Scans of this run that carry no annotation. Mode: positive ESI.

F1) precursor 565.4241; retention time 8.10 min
(141.8133 106)
(173.0775 337)
(174.0884 108)
(196.1370 99)
(197.0803 106)
(226.9491 188)
(282.2831 99)
(282.3144 116)
(301.1308 123)
(369.2166 104)
(371.1772 101)
(424.1563 118)
(471.2679 123)
(495.3098 137)
(497.3082 161)
(532.3536 188)
(532.8422 111)
(562.3154 108)
(563.2855 104)
(563.3806 999)
(563.8644 116)
(565.4279 426)

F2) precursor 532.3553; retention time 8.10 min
(140.1497 139)
(158.9617 162)
(162.0510 129)
(180.9375 158)
(184.8916 178)
(217.9722 155)
(234.0766 188)
(234.9636 148)
(240.9688 185)
(249.0717 135)
(253.2705 135)
(297.9342 145)
(321.1423 148)
(329.2246 162)
(335.1664 152)
(362.1994 201)
(400.4806 145)
(406.8023 135)
(495.3039 999)
(529.3724 250)
(529.4059 162)
(532.3582 761)

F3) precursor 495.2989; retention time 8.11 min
(108.0795 64)
(112.0466 62)
(127.0389 73)
(158.9679 77)
(201.8673 62)
(206.8806 113)
(224.8815 64)
(226.9546 99)
(236.0234 66)
(239.7932 64)
(259.1728 77)
(286.0184 58)
(318.7892 82)
(386.4113 66)
(410.1652 57)
(419.8390 80)
(422.7844 82)
(437.0915 102)
(491.8376 57)
(492.2394 69)
(493.2995 58)
(495.2979 999)

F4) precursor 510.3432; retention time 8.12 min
(116.0553 285)
(122.0925 139)
(124.0929 160)
(156.1418 136)
(184.8862 313)
(185.0432 143)
(200.8647 108)
(219.8776 118)
(223.9096 153)
(226.9544 122)
(290.2040 136)
(292.1568 153)
(324.1131 143)
(329.2464 139)
(356.2459 108)
(371.1543 143)
(375.1951 136)
(413.2577 139)
(486.8187 188)
(508.3449 136)
(508.5065 136)
(510.3431 999)

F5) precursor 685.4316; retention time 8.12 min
(129.9924 312)
(172.0618 161)
(174.9429 182)
(175.0298 161)
(186.8915 189)
(207.0308 148)
(226.9546 137)
(230.1500 182)
(236.9907 203)
(239.1008 192)
(293.7886 206)
(297.2894 161)
(311.3021 285)
(329.2500 168)
(381.8397 206)
(430.9219 196)
(463.2188 158)
(482.3236 158)
(642.5002 192)
(682.4469 165)
(683.4303 144)
(685.4370 999)

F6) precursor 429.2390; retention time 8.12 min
(157.9901 210)
(158.9642 280)
(181.8838 50)
(198.1351 360)
(206.0570 410)
(223.1002 440)
(228.1014 330)
(244.0714 340)
(260.0358 320)
(261.1281 320)
(270.3387 50)
(309.3543 130)
(309.8411 160)
(309.8971 180)
(310.2686 150)
(311.2969 999)
(312.3053 519)
(330.9966 440)
(345.1801 430)
(385.2307 350)
(391.3054 380)
(427.2198 360)

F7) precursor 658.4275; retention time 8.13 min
(182.8567 472)
(218.1574 407)
(247.1343 472)
(256.1510 389)
(274.1447 647)
(284.8131 379)
(285.2011 398)
(292.1466 453)
(314.1404 462)
(320.8588 583)
(328.1494 416)
(332.0330 462)
(333.2236 481)
(335.2466 527)
(427.2666 389)
(486.2846 546)
(487.2843 555)
(587.0235 416)
(591.3956 407)
(598.4814 407)
(621.9184 481)
(658.4336 999)

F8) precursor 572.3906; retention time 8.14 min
(119.0742 225)
(132.9247 172)
(175.1113 270)
(202.1254 210)
(215.1315 183)
(220.1227 198)
(222.1441 176)
(224.9383 165)
(230.1130 326)
(238.1565 195)
(248.1288 576)
(249.1315 172)
(266.1349 314)
(284.2945 168)
(288.1106 168)
(348.1471 206)
(400.2560 262)
(401.2718 210)
(460.2646 340)
(512.3774 322)
(540.3574 254)
(572.3903 999)

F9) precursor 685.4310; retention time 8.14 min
(117.0953 145)
(147.0684 115)
(151.1464 115)
(167.0628 142)
(184.8836 118)
(218.7871 121)
(225.0519 153)
(265.9521 126)
(266.9918 123)
(283.2730 112)
(284.1334 112)
(297.2749 121)
(299.0623 115)
(333.1693 123)
(344.9844 131)
(431.0874 121)
(480.1933 121)
(514.0872 115)
(575.3360 153)
(667.6172 118)
(683.4152 121)
(685.4403 999)

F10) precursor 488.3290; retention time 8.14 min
(116.0509 534)
(129.9856 741)
(177.0924 861)
(213.1074 603)
(219.1052 655)
(243.9006 948)
(255.0025 741)
(261.1283 637)
(275.1376 637)
(281.0587 775)
(294.9019 672)
(318.3382 878)
(333.1984 999)
(361.1918 603)
(374.9795 723)
(391.2702 517)
(472.2322 810)
(484.1878 500)
(486.3273 586)
(486.3712 603)
(486.4282 551)
(486.4941 758)

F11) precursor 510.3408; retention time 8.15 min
(108.0755 803)
(122.0990 980)
(123.0973 960)
(129.9947 940)
(140.1474 823)
(147.9725 921)
(152.8394 940)
(189.0117 666)
(190.8687 744)
(259.7793 764)
(265.9651 705)
(266.0365 744)
(287.1406 803)
(298.3469 666)
(302.0089 764)
(368.9722 980)
(372.1714 823)
(414.9355 843)
(420.1574 686)
(486.2220 764)
(507.2240 999)
(508.3329 862)

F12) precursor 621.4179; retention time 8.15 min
(131.0703 132)
(175.9527 129)
(180.9403 141)
(221.1397 145)
(242.9547 173)
(261.1058 167)
(311.2913 125)
(311.3179 129)
(354.1981 132)
(358.3831 170)
(410.1453 132)
(411.1430 125)
(449.1702 119)
(460.0120 119)
(581.3188 119)
(618.4025 186)
(618.4466 135)
(619.1325 119)
(619.3058 186)
(619.3867 199)
(619.4496 180)
(621.4197 999)

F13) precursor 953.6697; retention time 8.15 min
(109.1104 256)
(123.0818 231)
(135.0072 180)
(199.0889 172)
(211.0322 164)
(216.2129 160)
(231.0689 176)
(243.9379 172)
(288.1363 164)
(315.2210 155)
(369.1787 151)
(406.1831 206)
(414.2790 172)
(465.2217 189)
(531.8461 155)
(565.4195 298)
(566.4330 231)
(579.3483 164)
(649.4356 180)
(753.4257 176)
(949.6235 214)
(953.6732 999)

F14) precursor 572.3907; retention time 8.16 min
(121.0654 285)
(160.0682 199)
(202.1239 605)
(230.1194 279)
(248.1311 800)
(249.1324 211)
(252.8682 192)
(266.1380 215)
(288.1263 266)
(331.2505 247)
(371.1676 192)
(376.0558 208)
(400.2536 394)
(401.2644 189)
(460.2662 381)
(461.2666 218)
(511.3700 179)
(512.3727 394)
(513.3846 243)
(531.4610 183)
(569.3169 179)
(572.3932 999)

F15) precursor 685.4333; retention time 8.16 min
(136.1660 65)
(185.8918 55)
(197.1616 70)
(225.0481 120)
(239.1005 52)
(253.0930 59)
(297.2823 60)
(311.2935 55)
(312.3016 62)
(342.0300 65)
(342.9176 57)
(355.0669 56)
(381.9335 66)
(398.3571 56)
(427.3026 69)
(465.3121 59)
(481.2607 55)
(545.9935 54)
(551.0931 57)
(640.1824 52)
(683.4227 59)
(685.4370 999)

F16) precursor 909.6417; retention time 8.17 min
(158.9676 64)
(175.9555 112)
(190.9128 85)
(202.8642 64)
(226.9537 148)
(275.1444 64)
(283.2681 68)
(294.9264 76)
(308.7494 65)
(356.0774 76)
(437.1753 98)
(451.1425 85)
(500.8793 67)
(523.3852 132)
(524.3594 85)
(626.4191 64)
(781.0831 62)
(853.5775 67)
(863.0583 70)
(894.5751 74)
(905.6105 156)
(909.6523 999)

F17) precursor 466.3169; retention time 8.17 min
(107.0661 999)
(129.9880 234)
(170.0084 872)
(172.1195 872)
(184.8946 234)
(192.9394 957)
(197.9813 680)
(203.1024 383)
(270.9775 255)
(273.9407 489)
(325.1678 255)
(339.8470 106)
(380.3793 744)
(383.3740 999)
(420.1862 574)
(451.2820 850)
(463.2859 659)
(463.3222 999)

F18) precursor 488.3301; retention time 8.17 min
(123.0421 339)
(149.0179 190)
(199.0357 274)
(229.0465 155)
(245.0739 178)
(246.1344 280)
(262.1060 161)
(286.8002 208)
(319.3086 250)
(323.1862 196)
(361.1882 274)
(374.2245 309)
(374.3633 161)
(375.2316 363)
(376.2449 297)
(411.2870 262)
(467.1815 155)
(482.3461 149)
(485.1476 190)
(485.3407 333)
(486.3577 999)
(486.3996 196)

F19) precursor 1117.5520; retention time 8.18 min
(116.0525 165)
(120.0798 79)
(123.9800 75)
(172.1178 374)
(173.1210 80)
(196.9884 77)
(218.9181 86)
(268.0239 101)
(270.0184 97)
(286.0300 143)
(286.0592 94)
(407.0237 74)
(412.1876 75)
(421.8524 74)
(437.1919 77)
(464.7628 75)
(471.1104 999)
(472.1133 170)
(473.1044 507)
(474.1051 145)
(475.0999 141)
(1115.8080 102)

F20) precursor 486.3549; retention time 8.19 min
(123.0862 402)
(176.0398 319)
(180.0631 361)
(184.8862 236)
(185.8862 201)
(216.1367 333)
(236.1274 236)
(262.1026 347)
(262.9001 236)
(265.0699 194)
(285.0936 243)
(301.1447 229)
(307.1773 257)
(374.2301 333)
(374.4014 402)
(375.2247 375)
(383.1788 229)
(468.0547 201)
(468.9895 270)
(483.3733 250)
(484.4679 222)
(486.3560 999)

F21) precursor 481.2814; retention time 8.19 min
(97.1088 682)
(123.0928 714)
(129.9833 571)
(148.0402 968)
(165.0801 460)
(222.0995 587)
(284.7979 460)
(284.8382 396)
(293.1340 999)
(297.0315 825)
(305.8636 571)
(348.0073 222)
(368.2957 79)
(371.1620 666)
(375.2106 492)
(386.8693 365)
(393.1935 635)
(413.2627 698)
(456.3991 745)
(478.2890 999)
(479.7701 904)

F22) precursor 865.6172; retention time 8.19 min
(141.1600 83)
(170.0860 68)
(177.0976 90)
(200.9494 66)
(215.1314 64)
(226.9546 135)
(252.8668 102)
(255.2249 63)
(265.1606 80)
(268.3006 69)
(307.0831 77)
(325.0598 63)
(325.1818 64)
(328.9214 91)
(341.1210 66)
(376.1596 74)
(388.8526 96)
(396.8169 66)
(439.8087 72)
(620.3907 83)
(859.2902 82)
(865.6233 999)

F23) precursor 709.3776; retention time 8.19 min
(133.0715 689)
(135.0079 830)
(144.9185 577)
(147.1142 675)
(173.0213 577)
(184.8808 647)
(197.0776 647)
(216.9243 563)
(224.0972 549)
(232.8876 605)
(285.8064 591)
(335.0536 619)
(345.1728 760)
(368.7962 619)
(516.3683 633)
(566.1401 577)
(575.3739 605)
(687.4526 999)
(705.5683 577)
(706.3615 563)
(707.1597 633)
(707.4654 887)

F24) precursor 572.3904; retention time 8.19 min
(111.1258 618)
(129.9878 856)
(184.8988 698)
(202.1304 586)
(203.1192 666)
(266.1319 618)
(269.8644 634)
(270.1096 666)
(271.1312 777)
(301.2103 682)
(331.1958 793)
(400.2457 856)
(403.7253 650)
(424.0909 841)
(453.2157 586)
(460.2765 999)
(460.3064 761)
(485.3444 793)
(500.4557 586)
(529.3474 586)
(533.7524 935)
(570.3674 586)

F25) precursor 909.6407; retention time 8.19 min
(129.9878 512)
(163.9364 624)
(175.0746 537)
(200.8704 549)
(226.9474 999)
(228.9649 537)
(244.1682 500)
(260.9224 525)
(284.2608 500)
(305.0080 587)
(329.2392 537)
(331.8916 525)
(333.1001 587)
(339.7990 549)
(362.9291 986)
(369.0217 612)
(371.1604 587)
(415.2679 525)
(430.9054 525)
(498.8897 574)
(619.8752 587)
(647.0233 599)

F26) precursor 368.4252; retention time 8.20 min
(177.8984 90)
(184.8867 93)
(196.8541 128)
(234.1254 90)
(237.1470 128)
(248.1241 134)
(284.2876 58)
(324.3236 128)
(324.3568 111)
(355.2174 55)
(365.2844 122)
(368.4232 999)

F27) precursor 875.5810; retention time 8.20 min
(158.9698 669)
(165.0724 423)
(184.8944 369)
(185.8862 384)
(207.1068 384)
(217.1065 592)
(226.9527 569)
(249.1126 569)
(283.2627 492)
(305.1029 999)
(312.8261 369)
(323.1123 868)
(438.1991 476)
(467.8093 369)
(471.0945 584)
(815.5740 400)
(816.5917 469)
(844.5933 369)
(872.6226 784)
(873.5334 384)
(873.6182 638)
(875.5869 722)

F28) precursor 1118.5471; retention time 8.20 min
(106.9548 98)
(129.1451 91)
(172.1164 500)
(173.1168 212)
(174.9669 96)
(209.9233 104)
(226.9539 343)
(227.0959 98)
(243.9408 89)
(268.0227 96)
(286.0371 222)
(288.0422 150)
(301.2034 89)
(352.8395 91)
(390.1292 96)
(395.2088 102)
(446.5207 93)
(471.1070 999)
(472.1041 432)
(472.7122 106)
(473.1057 609)
(474.1090 156)

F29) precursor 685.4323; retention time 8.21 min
(158.9672 49)
(197.0747 49)
(205.1095 51)
(221.1011 42)
(225.0467 48)
(226.9489 42)
(243.1643 49)
(283.2509 44)
(285.0101 47)
(309.1198 47)
(416.7088 45)
(446.7267 51)
(452.8598 59)
(465.2857 48)
(511.4593 44)
(530.8594 48)
(577.3792 48)
(577.3862 58)
(582.6820 50)
(645.4850 44)
(683.4674 45)
(685.4358 999)

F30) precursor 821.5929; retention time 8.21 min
(107.9658 96)
(115.1201 96)
(122.0989 81)
(158.9647 132)
(173.0396 71)
(226.9509 73)
(265.9620 76)
(327.1335 68)
(363.1725 71)
(397.8244 79)
(419.3008 73)
(427.8535 68)
(431.1661 69)
(436.8709 66)
(463.2059 66)
(592.1799 65)
(617.9342 68)
(786.6877 74)
(792.5207 66)
(816.1650 66)
(819.5783 65)
(821.5924 999)

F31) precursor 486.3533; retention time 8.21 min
(96.0096 790)
(129.9628 790)
(129.9903 775)
(142.9438 611)
(165.0928 551)
(204.0875 671)
(216.9274 626)
(235.1131 522)
(278.1963 641)
(292.3031 522)
(304.2125 626)
(310.1704 760)
(311.2159 522)
(324.3245 551)
(374.2297 999)
(375.2375 492)
(419.2030 596)
(472.3227 641)
(484.0779 641)
(484.3144 760)
(484.3758 596)
(486.3535 671)

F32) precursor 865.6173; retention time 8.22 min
(107.9657 152)
(126.0225 145)
(134.9944 169)
(172.1245 169)
(205.1067 159)
(226.9438 191)
(265.9673 191)
(283.0272 180)
(283.2650 173)
(307.2435 166)
(323.1607 155)
(355.8178 148)
(371.1658 155)
(388.8486 155)
(469.9122 169)
(471.1087 166)
(509.2921 145)
(552.3826 169)
(589.2485 173)
(795.5716 152)
(861.5947 152)
(865.6235 999)

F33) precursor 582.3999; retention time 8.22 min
(158.9597 97)
(199.0943 127)
(227.0745 119)
(230.1047 122)
(254.8815 97)
(255.2344 130)
(269.1782 152)
(270.2535 108)
(283.2563 122)
(297.2751 147)
(310.2966 100)
(335.2575 119)
(340.2980 97)
(375.2028 138)
(471.2722 108)
(501.3776 102)
(575.8799 116)
(576.0757 127)
(580.3351 113)
(580.3974 105)
(580.4694 111)
(582.4058 999)

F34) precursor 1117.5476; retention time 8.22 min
(116.0551 88)
(129.9923 73)
(172.1177 262)
(209.0792 63)
(226.9540 122)
(268.0223 128)
(287.0523 61)
(304.2888 61)
(329.2463 89)
(344.1529 69)
(427.1950 72)
(438.8825 77)
(471.1082 999)
(471.1710 72)
(472.1205 266)
(473.1026 532)
(474.0444 65)
(474.1061 192)
(475.1113 162)
(523.3383 65)
(588.8283 70)
(1038.6797 63)

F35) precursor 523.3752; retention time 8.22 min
(107.9678 876)
(129.9833 683)
(130.1535 894)
(136.1101 859)
(137.1243 543)
(175.1457 999)
(181.9509 894)
(182.8917 543)
(196.0730 683)
(200.8619 614)
(223.9929 666)
(243.0743 561)
(252.8868 543)
(261.0992 911)
(281.1686 596)
(298.3432 631)
(311.1456 631)
(469.3214 596)
(482.2974 701)
(488.3436 666)
(521.4641 561)
(523.3803 666)

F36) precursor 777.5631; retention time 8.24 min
(166.1304 47)
(169.0806 60)
(184.8919 59)
(221.0837 50)
(226.9510 47)
(232.0989 49)
(237.0829 48)
(241.1144 53)
(255.2507 58)
(265.9556 71)
(267.0895 78)
(301.9123 59)
(335.2289 51)
(371.1604 58)
(473.0721 47)
(479.3130 54)
(692.9017 59)
(740.8001 57)
(743.5057 56)
(775.5241 74)
(775.5839 56)
(777.5710 999)

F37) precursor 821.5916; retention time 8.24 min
(160.1289 72)
(161.1093 146)
(174.0467 71)
(215.0674 77)
(216.9131 84)
(226.9517 84)
(226.9759 79)
(265.9686 69)
(281.1690 100)
(317.1925 67)
(362.9398 95)
(427.8788 69)
(431.1993 66)
(470.2970 74)
(488.3355 69)
(505.3212 69)
(570.7538 66)
(686.4476 87)
(702.4536 72)
(757.4633 69)
(819.5988 75)
(821.5994 999)

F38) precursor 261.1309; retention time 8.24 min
(172.0490 107)
(219.0877 505)
(228.0296 365)
(235.0830 344)
(243.0871 97)
(246.1289 591)
(247.1222 408)
(261.1331 999)

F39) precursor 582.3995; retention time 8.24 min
(134.9957 198)
(158.9725 175)
(175.9555 153)
(184.8892 130)
(201.7602 126)
(226.9475 290)
(236.9879 133)
(243.9437 122)
(244.8777 118)
(244.9307 191)
(270.9906 133)
(284.8050 126)
(285.9549 133)
(298.0279 168)
(381.2998 118)
(417.2703 130)
(536.2804 133)
(537.5948 133)
(579.4828 153)
(580.3743 236)
(580.5997 130)
(582.4006 999)

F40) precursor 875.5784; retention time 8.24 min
(129.9903 295)
(203.0570 185)
(213.1345 283)
(217.1056 334)
(226.9537 279)
(259.1075 232)
(261.1221 405)
(277.1106 342)
(283.2670 197)
(287.0970 299)
(305.1021 303)
(323.1143 275)
(380.1814 197)
(459.3254 208)
(531.3005 268)
(542.3497 189)
(587.3489 240)
(643.4224 322)
(815.5679 366)
(872.6148 299)
(873.6192 303)
(875.5878 999)

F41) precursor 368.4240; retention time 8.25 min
(147.0034 116)
(198.9065 160)
(203.2045 20)
(212.2397 205)
(231.0116 209)
(283.2621 225)
(285.1847 120)
(291.0764 88)
(313.1856 108)
(315.6949 156)
(324.3164 201)
(328.1967 124)
(335.8013 104)
(337.1265 152)
(366.3012 52)
(368.4245 999)

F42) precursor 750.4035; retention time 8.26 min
(315.0611 39)
(331.1449 30)
(333.0684 24)
(387.2084 49)
(413.2594 24)
(441.2955 29)
(487.1918 46)
(489.1856 33)
(521.2213 33)
(631.4308 41)
(653.3192 93)
(654.3237 39)
(655.3226 57)
(693.3521 288)
(694.3525 141)
(695.3519 177)
(696.3535 73)
(709.3821 999)
(710.3849 482)
(711.3827 705)
(712.3846 221)
(713.3834 60)

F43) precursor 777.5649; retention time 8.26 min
(147.0998 52)
(182.9000 54)
(193.0859 48)
(211.0727 47)
(226.9469 52)
(239.0912 49)
(250.0907 51)
(265.0765 49)
(267.0938 66)
(267.8999 52)
(284.2878 55)
(295.1208 47)
(347.2431 51)
(441.2959 97)
(447.9184 46)
(482.7744 95)
(508.2870 49)
(605.3196 47)
(647.5453 47)
(746.0091 47)
(775.5314 56)
(777.5722 999)

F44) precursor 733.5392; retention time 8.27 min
(142.9368 41)
(158.9606 43)
(163.1145 50)
(191.0833 47)
(197.0693 44)
(207.8868 47)
(207.9729 41)
(213.1452 45)
(226.9550 73)
(256.9609 42)
(270.9643 54)
(297.2136 48)
(307.8232 45)
(412.2763 47)
(464.2393 41)
(495.2603 50)
(549.2442 42)
(663.4175 51)
(688.4385 60)
(689.4234 82)
(731.4944 41)
(733.5432 999)

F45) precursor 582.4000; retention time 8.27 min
(112.0741 124)
(158.9645 138)
(175.9580 149)
(179.9618 162)
(184.8810 166)
(198.9963 118)
(200.1350 128)
(226.9597 280)
(243.1087 124)
(281.1989 176)
(282.2818 169)
(283.1514 162)
(297.3474 152)
(298.3516 152)
(311.2477 180)
(312.8369 135)
(364.2204 159)
(503.3409 197)
(510.6230 138)
(540.8619 149)
(580.3688 152)
(582.4037 999)

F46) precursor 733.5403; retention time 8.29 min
(129.9810 55)
(158.9636 70)
(162.9060 53)
(175.9526 77)
(200.9550 79)
(204.9984 76)
(226.9486 89)
(302.8290 58)
(323.1500 64)
(353.9357 53)
(362.3840 67)
(388.9389 67)
(391.2739 68)
(416.0712 83)
(473.2315 80)
(495.2800 61)
(540.3571 65)
(665.9312 56)
(687.4525 59)
(700.9289 73)
(705.6105 56)
(733.5427 999)

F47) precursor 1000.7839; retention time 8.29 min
(252.0488 64)
(366.2245 81)
(383.1291 109)
(439.2007 183)
(440.1988 131)
(459.7769 66)
(495.2661 999)
(496.2675 477)
(550.2516 62)
(551.3278 690)
(551.4141 119)
(552.3318 353)
(553.3422 100)
(554.3350 70)
(554.4990 62)
(596.1580 60)
(607.3941 791)
(608.3863 388)
(609.3965 219)
(663.4536 741)
(664.4553 237)
(665.4630 157)

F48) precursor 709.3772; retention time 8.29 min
(179.9777 345)
(225.0666 339)
(236.9937 284)
(311.2949 487)
(321.1210 284)
(328.2287 271)
(362.9222 308)
(367.2116 296)
(383.1047 278)
(439.2453 333)
(440.2150 327)
(514.7368 321)
(541.3430 314)
(578.3710 314)
(607.3934 654)
(690.9741 333)
(705.4796 450)
(706.4973 401)
(707.1770 999)
(707.2144 284)
(707.4659 456)
(707.5356 321)

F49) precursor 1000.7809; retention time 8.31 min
(156.0076 59)
(171.9600 61)
(258.1009 62)
(309.2073 57)
(335.1847 59)
(341.2680 71)
(383.1386 65)
(439.2049 224)
(440.2094 83)
(452.5169 62)
(495.2672 999)
(496.2702 597)
(551.3311 666)
(552.3350 417)
(553.3363 64)
(607.3931 680)
(608.3963 420)
(663.4514 536)
(664.2324 60)
(664.4601 323)
(665.4620 92)
(998.7015 65)

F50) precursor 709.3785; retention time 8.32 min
(125.0236 156)
(215.2277 145)
(226.9546 139)
(270.9807 139)
(359.1896 128)
(383.1359 128)
(439.2047 342)
(440.1969 145)
(465.2987 150)
(495.2735 401)
(496.2711 189)
(505.2131 131)
(541.2365 128)
(551.3341 178)
(552.3358 161)
(553.3420 175)
(607.3901 250)
(628.7718 139)
(704.3687 136)
(705.4976 167)
(707.1717 999)
(707.4819 134)

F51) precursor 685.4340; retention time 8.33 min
(685.3335 7)
(685.4364 999)

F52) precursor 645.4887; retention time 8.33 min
(107.9720 46)
(195.8724 46)
(205.0897 46)
(233.0699 47)
(292.1059 50)
(309.1269 48)
(312.2983 46)
(327.3136 49)
(329.2465 42)
(403.2297 50)
(421.9869 52)
(441.2876 44)
(496.2881 58)
(513.3201 45)
(545.3538 47)
(572.4608 42)
(608.8843 53)
(642.4221 47)
(642.9191 71)
(643.2068 47)
(643.4125 50)
(645.4916 999)

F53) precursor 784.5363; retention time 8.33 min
(95.9609 36)
(106.0727 39)
(107.0730 127)
(107.9720 38)
(118.0881 35)
(122.0976 999)
(123.0957 196)
(124.0869 129)
(169.9018 46)
(226.2236 34)
(226.9519 73)
(238.0827 39)
(282.2845 46)
(329.0226 39)
(439.1996 64)
(495.2734 88)
(551.3347 59)
(607.3902 58)
(608.4066 80)
(663.4504 40)
(679.4400 40)
(686.4489 49)

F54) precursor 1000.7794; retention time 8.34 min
(226.9547 122)
(265.9612 106)
(274.2766 103)
(319.2621 148)
(337.1048 156)
(340.8785 144)
(341.2608 160)
(439.2025 370)
(473.8077 116)
(495.2681 999)
(496.2655 361)
(551.3264 672)
(551.6300 131)
(552.3354 245)
(589.5773 106)
(607.3947 839)
(608.3918 302)
(609.3958 116)
(663.4537 887)
(664.4539 194)
(665.4570 129)
(751.8093 106)

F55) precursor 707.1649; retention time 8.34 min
(129.9810 175)
(168.0623 189)
(221.1574 179)
(251.0419 192)
(265.9650 158)
(290.1092 158)
(296.7504 161)
(332.2580 182)
(383.1548 179)
(439.2040 512)
(462.3969 192)
(495.2684 302)
(551.3251 261)
(551.3729 168)
(583.3598 189)
(607.3780 220)
(608.3986 319)
(652.5583 209)
(655.9284 189)
(663.4530 227)
(705.5081 316)
(707.1639 999)

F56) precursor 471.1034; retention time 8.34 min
(104.0520 296)
(108.0568 303)
(116.0539 999)
(121.9099 310)
(129.9931 358)
(151.9671 303)
(172.0676 365)
(172.1178 909)
(173.1236 517)
(174.1173 234)
(175.0799 289)
(190.0392 331)
(201.8645 276)
(246.0999 317)
(249.0737 324)
(283.2684 296)
(286.0320 365)
(289.0288 593)
(301.0826 241)
(334.9079 248)
(469.3000 241)
(469.3731 820)

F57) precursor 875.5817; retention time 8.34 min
(136.1125 136)
(157.1158 141)
(213.0867 182)
(213.1369 345)
(215.1268 232)
(217.1048 999)
(218.1145 227)
(243.9450 175)
(261.1057 166)
(265.9693 157)
(277.1060 379)
(287.0898 159)
(288.0973 141)
(305.1056 225)
(323.1186 350)
(324.1149 129)
(644.4159 134)
(649.3948 134)
(686.4251 150)
(872.6307 188)
(873.6208 182)
(875.5864 443)

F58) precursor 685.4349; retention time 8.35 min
(685.2946 6)
(685.4374 999)
(685.5677 5)

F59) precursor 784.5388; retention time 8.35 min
(97.8752 35)
(106.0649 78)
(107.0729 92)
(107.9410 35)
(109.9748 34)
(119.0373 35)
(122.0976 999)
(123.0977 188)
(124.0870 192)
(195.1628 34)
(213.0522 31)
(226.9558 31)
(383.1453 42)
(431.2981 32)
(439.2052 51)
(447.2361 30)
(452.7922 33)
(495.2670 70)
(551.3282 75)
(552.3224 36)
(685.4454 47)
(781.5589 43)

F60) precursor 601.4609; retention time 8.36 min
(156.9462 69)
(158.9648 74)
(192.0363 75)
(193.0499 69)
(226.9553 99)
(231.1415 57)
(244.8650 62)
(331.8917 71)
(365.2434 115)
(401.1263 54)
(471.8559 54)
(505.3565 54)
(539.0072 59)
(554.3352 50)
(583.3839 50)
(598.3963 127)
(598.8920 50)
(599.1896 124)
(599.3558 62)
(599.3889 80)
(599.4207 139)
(601.4659 999)

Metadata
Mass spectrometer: maXis
Sample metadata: method: Bruker maXis qTOF, positive ESI, C18 reversed phase LC-MS/MS; run type: standard
Title: NIH Natural Products Library
